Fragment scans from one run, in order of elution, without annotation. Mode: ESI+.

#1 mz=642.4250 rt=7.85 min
101.064 82
113.130 124
119.002 82
121.011 204
123.038 117
133.088 82
144.076 218
161.048 93
177.104 82
201.197 91
203.092 128
214.116 105
221.139 105
233.085 99
251.143 103
283.062 103
290.155 99
302.128 91
313.180 93
320.781 93
374.294 107
391.301 84
410.473 97
419.176 82
455.076 130
456.036 91
496.266 86
507.376 91
522.201 86
559.211 103
572.410 91
575.305 86
597.532 82
639.395 99
639.809 86
642.422 999

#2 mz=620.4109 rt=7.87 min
56.933 83
127.109 106
128.039 122
177.115 102
208.814 104
219.007 122
243.832 89
246.175 104
273.171 124
298.029 110
307.217 95
311.292 102
331.260 110
335.176 104
340.356 91
377.203 93
417.413 95
423.093 100
453.354 85
463.239 95
474.209 83
501.360 87
523.384 110
540.802 100
578.512 83
579.426 85
580.462 89
582.593 114
597.386 85
603.326 104
611.838 120
617.320 180
617.443 102
618.322 153
618.484 135
620.412 999

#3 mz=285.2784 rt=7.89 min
105.032 387
119.050 540
133.102 438
157.092 438
158.086 428
159.209 449
168.079 500
171.187 540
174.868 367
181.094 469
182.097 377
184.109 418
185.119 918
186.124 469
187.125 398
188.111 438
189.068 683
189.156 550
192.877 459
196.111 398
198.123 999
199.091 387
202.869 367
210.125 520
212.145 877
216.034 449
221.776 418
222.132 357
235.141 367
240.176 398
241.167 459
242.175 408
245.164 367
271.135 367
272.139 428
283.213 510

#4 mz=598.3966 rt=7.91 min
69.011 72
109.100 69
127.147 82
177.107 76
177.173 78
180.070 64
201.977 72
213.159 69
217.009 61
257.185 64
262.104 67
282.266 98
300.849 61
331.217 67
342.364 69
379.262 61
383.249 61
430.416 76
452.304 60
463.376 60
470.891 66
485.348 78
502.809 67
523.457 66
538.565 63
583.454 66
594.394 78
595.146 66
595.341 118
595.389 142
595.511 67
596.391 83
596.544 61
596.605 81
596.647 61
598.397 999

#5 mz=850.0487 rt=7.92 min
177.990 110
181.952 105
189.791 136
231.169 115
243.947 140
248.193 115
250.182 122
267.998 105
296.910 110
312.156 110
329.249 101
355.073 180
428.819 131
434.206 131
451.942 115
451.978 112
514.385 110
527.340 140
563.970 143
564.008 122
582.911 108
583.882 140
583.970 108
596.954 103
619.364 110
675.948 112
675.994 164
676.977 145
677.057 119
687.511 117
738.513 105
763.499 112
808.001 999
808.073 129
808.992 161
809.013 180

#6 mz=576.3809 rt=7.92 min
111.115 50
123.122 52
144.077 48
144.106 47
175.115 60
177.112 53
184.891 52
186.056 57
195.059 48
203.067 49
233.185 47
234.168 72
282.269 53
327.143 49
330.247 50
331.162 55
333.154 50
333.194 49
338.175 53
343.223 49
368.322 49
376.318 47
406.402 54
466.217 48
478.132 52
499.387 57
509.279 47
534.268 50
555.424 50
573.323 86
573.383 73
573.434 66
574.388 59
576.384 999

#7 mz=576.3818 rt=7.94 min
63.087 159
97.098 107
124.080 124
133.095 100
136.004 112
143.860 121
172.113 98
187.141 121
209.168 103
213.142 114
215.087 117
240.963 133
244.180 110
249.122 105
254.126 93
273.112 131
297.225 114
302.904 86
307.253 107
344.178 93
348.286 96
361.169 103
385.227 93
475.411 93
483.390 86
503.303 98
531.333 84
573.405 131
573.504 114
573.668 93
574.331 100
574.406 112
574.532 100
576.381 999

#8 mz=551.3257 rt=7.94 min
70.025 124
115.965 172
117.958 98
166.948 100
176.104 143
187.032 110
190.063 105
223.121 112
267.002 102
314.183 98
329.258 105
338.190 141
339.912 122
341.952 107
371.089 105
420.857 102
438.230 100
441.465 114
451.690 105
451.885 114
460.386 110
481.279 129
485.405 129
488.229 100
520.288 143
535.640 150
548.443 107
551.327 999

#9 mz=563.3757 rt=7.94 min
88.923 254
94.992 219
100.039 284
120.080 343
123.122 230
133.086 213
150.851 313
163.917 254
165.025 301
204.161 296
248.124 272
270.251 290
271.086 236
281.295 219
282.277 260
310.291 278
320.852 225
352.675 278
353.310 301
357.178 260
363.169 219
367.811 260
370.235 266
372.041 219
373.389 313
400.012 254
479.669 260
522.242 301
533.335 248
545.283 230
559.047 225
560.337 254
560.511 254
561.389 402
561.504 242
563.380 999

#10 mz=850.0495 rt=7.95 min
101.065 112
108.083 92
129.990 81
183.149 96
194.998 80
208.035 89
223.063 83
224.055 107
229.001 81
255.238 80
285.004 83
299.054 81
318.834 100
321.141 85
339.934 94
341.016 81
357.074 81
411.939 81
444.977 83
457.734 81
469.376 81
484.384 83
505.334 81
539.429 121
543.965 80
675.977 101
685.408 92
695.984 85
768.478 81
807.999 999
809.003 152
809.215 90
846.192 101
846.355 81
846.922 89
848.046 100

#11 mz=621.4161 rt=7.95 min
137.111 206
167.115 234
189.165 261
190.096 202
192.938 192
197.977 192
221.110 247
224.938 179
240.277 188
251.187 197
260.878 215
263.934 229
266.726 280
284.803 179
299.064 225
330.945 197
331.793 188
337.286 183
340.358 215
368.353 183
391.192 183
409.884 202
432.131 206
488.365 229
489.302 234
523.380 202
548.327 183
556.138 229
574.369 192
576.384 206
602.520 215
618.941 192
619.400 628
619.436 275
619.498 321
621.416 999

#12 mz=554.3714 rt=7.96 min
95.011 80
121.103 82
133.085 94
149.104 102
151.110 85
161.108 83
169.105 89
183.138 82
185.118 125
197.108 83
227.012 98
249.009 83
289.162 91
296.029 89
309.259 80
318.128 78
324.381 100
333.216 85
333.248 85
347.228 76
394.304 82
399.785 82
413.260 80
440.037 76
455.930 82
495.300 92
513.397 109
516.464 92
521.279 74
532.687 107
551.308 80
551.354 91
552.330 176
552.857 89
554.366 999

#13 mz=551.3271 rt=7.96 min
96.083 294
119.969 316
139.886 301
142.942 338
144.077 360
147.122 367
148.070 367
160.132 301
161.073 309
162.072 382
197.054 441
197.810 338
225.043 353
227.023 323
227.200 345
275.116 323
286.222 301
287.135 301
304.180 360
326.302 309
330.952 301
333.005 382
383.109 367
394.277 397
413.236 301
487.183 367
495.293 294
530.379 287
532.357 323
533.386 287
536.493 301
545.960 330
548.325 323
549.334 287
551.329 999

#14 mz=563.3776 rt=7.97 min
50.965 200
123.080 135
137.132 153
152.154 131
158.898 135
171.070 131
173.080 142
174.127 175
183.958 135
188.226 142
195.059 208
202.997 175
204.981 179
205.038 131
211.011 139
215.888 153
234.906 142
247.069 164
263.059 168
269.117 142
282.301 164
289.159 160
302.866 139
337.718 157
391.212 146
393.300 241
407.209 226
431.263 142
494.255 139
494.702 251
515.325 146
532.922 146
560.369 251
561.403 449
561.500 160
563.378 999

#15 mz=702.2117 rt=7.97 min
132.881 319
158.981 349
174.855 319
207.035 337
208.035 277
209.076 289
216.174 361
223.059 385
225.099 289
226.164 301
226.946 283
227.161 277
245.083 373
268.991 295
282.052 301
285.001 379
299.065 782
300.063 470
329.144 337
331.213 295
341.014 692
342.007 307
355.068 999
356.072 541
359.022 548
360.021 331
371.098 397
413.254 283
420.265 295
429.082 656
478.976 283
555.373 289
633.882 331
698.951 283
699.447 289
699.979 331

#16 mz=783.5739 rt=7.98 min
122.099 28
123.096 12
124.089 13
171.005 11
189.016 19
281.173 20
301.140 112
302.143 17
393.296 999
394.300 231
395.305 16
413.265 506
414.267 133
415.270 22
431.282 12
551.332 11

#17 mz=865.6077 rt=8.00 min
115.069 101
117.095 111
133.090 116
135.102 116
206.194 108
242.851 129
249.132 101
261.135 124
261.184 108
281.173 170
292.914 103
304.715 147
311.141 126
325.371 142
330.822 111
345.287 145
351.360 106
362.938 101
368.773 116
373.190 101
393.295 999
394.299 108
417.227 137
438.985 114
447.285 114
471.358 106
473.383 111
478.302 108
495.301 542
496.303 408
497.314 168
506.261 126
511.240 106
635.387 142
737.505 142
863.265 114

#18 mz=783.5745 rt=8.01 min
101.059 293
107.072 533
122.097 999
156.887 313
176.147 333
223.154 280
236.091 393
244.158 300
260.162 340
284.044 273
301.133 473
310.141 286
311.120 340
377.323 320
393.292 659
394.302 619
395.321 326
413.263 939
415.273 340
435.331 280
484.919 280
495.253 400
531.182 286
551.319 293
552.324 400
554.356 306
586.723 400
608.392 406
612.114 286
644.015 293
651.527 300
696.391 280
701.456 326
711.584 293
780.042 286
781.185 519

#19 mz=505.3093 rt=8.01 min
90.004 195
107.961 190
113.062 195
114.055 247
121.062 224
121.103 247
133.086 209
147.116 205
149.026 195
149.094 504
150.104 238
151.099 190
151.973 285
166.088 228
184.893 271
187.013 195
189.030 604
205.146 281
229.037 290
236.112 209
249.036 262
252.188 190
261.245 233
268.709 219
281.057 733
282.066 228
282.119 200
337.119 999
338.121 328
350.145 205
369.278 200
393.178 785
449.241 314
460.280 276
485.357 233
503.316 423

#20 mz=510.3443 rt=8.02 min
94.073 320
120.080 313
122.872 432
125.093 440
137.136 320
166.090 440
175.152 343
179.190 336
213.790 313
231.789 283
241.124 410
243.149 343
274.792 328
281.153 306
301.793 313
308.125 276
318.785 298
339.116 276
347.280 320
355.064 418
357.148 291
375.211 298
384.213 276
392.240 320
406.812 462
427.930 313
429.314 320
444.314 328
448.342 373
471.972 283
481.366 373
490.175 320
490.333 291
507.338 276
508.502 410
510.345 999

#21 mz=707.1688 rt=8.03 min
162.143 112
167.054 86
168.802 103
178.078 83
183.103 79
195.771 95
248.128 101
249.132 85
268.979 86
285.996 86
286.121 97
291.265 101
299.054 113
311.120 88
341.025 85
355.077 117
356.073 139
357.071 288
373.086 81
387.215 92
403.243 85
409.252 94
424.290 85
429.108 85
430.077 81
458.769 90
465.289 81
480.132 101
506.292 122
607.386 92
642.909 85
703.574 92
703.975 101
705.469 115
705.512 162
707.166 999

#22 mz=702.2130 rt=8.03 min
133.088 255
149.047 468
155.966 287
173.859 287
183.066 255
200.123 260
207.028 399
207.189 287
223.063 648
225.045 430
227.046 266
239.097 298
241.102 287
242.185 260
244.190 298
247.060 276
267.001 446
281.055 494
282.052 617
283.050 898
285.006 834
286.009 436
297.079 361
299.061 856
300.058 282
301.058 260
320.920 260
341.018 760
355.068 946
356.066 999
357.065 600
358.066 446
359.031 393
429.089 887
513.970 282
699.025 260

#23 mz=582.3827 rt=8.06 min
94.862 27
100.063 25
105.071 27
106.067 26
107.074 30
116.072 26
119.873 28
121.935 25
122.097 999
123.096 123
124.088 403
125.094 37
159.026 33
223.100 25
267.927 37
291.119 41
292.114 34
347.179 105
352.200 25
355.142 27
403.240 28
441.244 27
450.296 28

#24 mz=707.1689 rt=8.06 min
55.900 267
99.119 233
105.071 169
112.076 184
122.090 176
147.067 176
147.973 188
149.044 188
191.011 210
224.064 180
246.181 173
247.132 240
248.239 282
249.163 417
249.199 169
250.174 530
251.175 214
251.803 176
266.989 274
287.021 176
301.064 184
355.075 210
356.073 222
360.043 184
392.197 176
428.354 176
457.215 188
478.175 176
478.275 567
478.783 274
482.275 255
561.459 180
660.509 173
662.488 180
705.476 278
707.169 999

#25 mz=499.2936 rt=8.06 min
83.023 146
107.086 120
122.073 114
125.046 117
130.911 132
135.114 149
147.117 223
148.882 149
158.971 141
159.018 144
214.982 126
220.143 132
235.052 647
237.055 138
246.169 120
253.027 117
253.062 120
272.054 138
273.110 108
283.009 138
291.114 870
292.114 258
299.150 123
309.090 325
345.202 108
346.190 123
347.177 999
348.177 404
348.393 108
363.124 123
373.051 144
378.174 126
403.237 135
403.271 111
459.166 120
481.293 129

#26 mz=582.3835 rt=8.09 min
52.955 56
81.025 44
86.967 50
98.082 60
106.066 42
107.072 137
113.978 42
121.103 49
122.096 999
123.093 297
124.044 46
124.087 593
125.070 53
125.093 84
128.146 40
147.117 68
157.032 41
178.094 44
224.052 49
249.129 44
257.028 41
291.114 74
313.261 55
371.212 44
441.260 46
482.284 68
544.363 47
568.589 41
579.399 45
580.372 43
582.383 76

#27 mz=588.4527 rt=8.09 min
69.923 119
122.857 165
127.068 127
128.136 125
129.989 104
130.159 999
131.160 216
143.082 104
147.110 102
163.113 114
184.882 109
198.998 99
202.866 137
206.113 112
217.185 119
219.173 328
230.117 117
231.045 102
238.987 122
249.124 160
259.248 125
298.091 135
323.203 99
327.140 99
331.275 117
357.306 114
406.182 112
427.259 109
430.276 109
481.279 114
482.269 114
566.692 142
585.417 313
585.483 147
586.494 114

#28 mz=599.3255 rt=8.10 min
73.969 33
107.072 37
108.081 36
113.908 37
120.082 36
122.088 36
129.984 34
135.113 40
197.843 46
222.090 39
226.966 32
235.055 38
247.770 34
284.047 37
284.275 33
312.328 40
323.185 32
336.158 32
366.223 36
412.241 33
413.236 47
434.343 32
442.315 34
467.270 32
469.480 32
474.513 36
485.787 33
491.258 32
517.912 37
552.358 42
557.495 34
581.369 32
596.312 40
596.492 72
597.597 32
599.324 999

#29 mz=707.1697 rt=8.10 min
60.959 34
108.081 36
149.079 47
150.050 44
151.047 35
188.095 37
190.101 50
204.084 37
207.033 83
213.014 36
223.058 107
225.042 52
227.038 43
250.182 36
255.159 36
266.999 68
283.045 36
283.974 35
295.173 34
299.063 55
301.061 57
302.817 36
342.019 52
343.016 92
355.071 36
356.069 60
357.068 64
359.025 93
361.032 66
405.211 37
479.333 38
517.826 35
676.751 35
704.478 38
705.524 47
707.163 999

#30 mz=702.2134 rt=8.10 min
130.161 274
147.072 176
149.047 413
155.842 165
167.062 162
205.100 162
207.026 248
223.063 557
224.061 202
225.044 670
226.045 214
226.959 173
227.037 202
266.995 569
267.999 153
281.051 482
282.049 269
282.078 170
285.009 514
286.006 188
287.014 214
299.062 598
301.045 294
341.013 482
353.097 173
355.070 999
356.071 329
357.072 176
359.028 621
360.030 292
429.085 211
430.100 289
465.215 271
531.337 162
546.715 176
698.954 176

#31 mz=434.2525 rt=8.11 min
72.920 78
73.057 50
92.043 51
95.050 64
99.965 59
133.083 58
138.916 55
141.004 60
142.039 51
148.114 58
149.094 61
159.020 70
166.979 51
177.107 64
191.041 86
191.119 999
192.121 136
205.104 54
226.942 65
227.203 54
235.052 352
236.052 98
252.808 60
265.114 64
280.010 50
291.112 207
292.111 65
316.296 53
329.170 56
346.831 61
347.181 215
348.185 144
390.315 60
409.220 65
416.763 73
432.330 54

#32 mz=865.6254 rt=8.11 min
52.043 105
131.107 124
139.043 159
147.103 110
171.943 121
177.054 113
191.118 560
207.040 113
256.206 105
273.852 105
280.176 132
314.047 129
341.006 124
383.308 132
385.173 110
409.208 714
410.206 202
460.305 121
475.272 116
506.749 105
604.246 105
619.379 108
619.537 129
636.937 110
686.437 129
732.085 121
786.542 129
811.357 135
827.429 127
861.464 127
861.613 118
861.920 116
862.241 110
863.551 121
863.651 116
865.618 999

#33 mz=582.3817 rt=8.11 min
118.094 392
119.046 382
122.099 441
123.086 431
124.085 431
133.083 500
145.108 402
151.149 470
169.107 441
174.111 500
203.141 529
219.172 588
221.127 539
231.220 392
235.147 392
243.078 588
255.213 431
283.263 999
296.200 421
301.143 392
305.191 470
323.208 392
324.209 392
334.991 411
352.189 411
355.296 441
371.369 392
383.234 392
399.383 411
409.240 441
424.835 451
433.929 392
441.231 441
542.234 441
575.825 549
580.328 500

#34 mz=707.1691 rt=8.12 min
54.920 46
149.049 47
184.890 47
207.031 106
209.029 57
209.096 48
219.093 59
223.065 69
225.042 90
227.041 78
233.167 48
267.000 101
269.001 67
281.050 64
282.048 66
286.009 107
286.781 49
287.002 54
299.063 148
300.063 61
301.058 104
341.021 50
343.014 96
344.987 47
345.979 54
356.069 94
357.062 82
359.036 49
360.024 49
361.019 97
525.919 47
627.684 50
677.197 48
705.476 83
705.515 67
707.164 999

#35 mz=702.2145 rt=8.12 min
147.066 261
149.042 300
207.033 359
223.064 723
224.065 291
225.041 392
225.999 134
227.027 226
239.094 169
251.964 182
266.999 574
267.996 254
268.988 136
270.975 158
281.054 401
282.053 188
283.039 142
285.011 364
285.092 127
286.010 193
298.083 162
299.062 780
300.064 302
341.021 480
342.020 289
355.070 999
356.071 609
357.070 272
359.026 263
360.020 197
362.028 142
371.093 195
415.030 156
429.089 298
430.099 166
612.424 136

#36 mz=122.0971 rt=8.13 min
67.048 262
92.050 678
106.067 999
107.074 605
108.036 87
108.074 284
122.095 314

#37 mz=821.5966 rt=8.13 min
162.133 53
184.891 53
194.992 50
195.223 99
195.963 46
207.029 51
216.924 64
231.160 53
232.171 68
241.133 74
253.283 60
262.836 50
330.286 58
372.790 57
408.246 53
417.288 46
429.252 49
429.285 45
433.092 68
445.951 47
446.755 57
515.474 56
536.438 47
605.406 63
613.913 50
640.237 57
680.469 58
697.168 72
697.678 67
746.485 92
789.062 49
797.555 71
817.941 83
818.527 47
818.570 47
821.593 999

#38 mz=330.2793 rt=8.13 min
105.079 49
119.955 49
141.066 45
142.077 56
146.922 72
174.082 49
185.077 49
186.097 47
189.116 64
191.228 46
197.821 51
204.135 60
204.155 55
211.790 67
213.252 48
229.278 61
230.150 172
244.156 50
245.177 55
256.129 49
258.130 51
265.995 50
273.212 72
274.213 80
285.219 47
286.222 47
290.796 58
299.222 50
300.232 66
306.698 49
314.245 777
315.251 226
316.196 48
316.270 53
320.692 50
330.278 999

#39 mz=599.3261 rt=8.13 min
95.085 274
119.085 267
145.101 242
149.129 293
175.150 318
177.115 248
199.158 331
213.121 242
238.931 235
244.112 248
283.253 235
291.105 261
299.053 242
309.115 235
311.304 255
313.342 261
314.383 235
323.224 286
328.152 261
331.180 331
342.316 325
348.241 293
407.109 312
498.232 242
517.373 242
543.240 344
545.227 255
550.804 261
554.126 235
596.373 827
596.499 248
596.550 242
596.602 242
597.382 312
597.512 687
599.318 999

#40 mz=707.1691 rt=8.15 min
98.971 31
117.891 29
149.039 42
221.871 32
223.063 126
225.055 44
226.042 43
227.044 45
238.147 29
281.051 31
282.050 64
283.019 37
284.051 46
285.011 61
286.007 41
287.006 64
299.060 78
300.060 37
306.040 35
324.944 30
328.964 31
343.014 106
355.068 70
356.070 58
357.065 86
359.037 49
359.063 36
361.027 48
531.333 29
620.886 31
642.430 44
692.489 35
693.395 30
697.048 38
705.477 72
707.166 999

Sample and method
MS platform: maXis
Run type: standard
Extract: methanol
Dose: 10 µM
Study: NIH Pharmacologically Active Library
Repository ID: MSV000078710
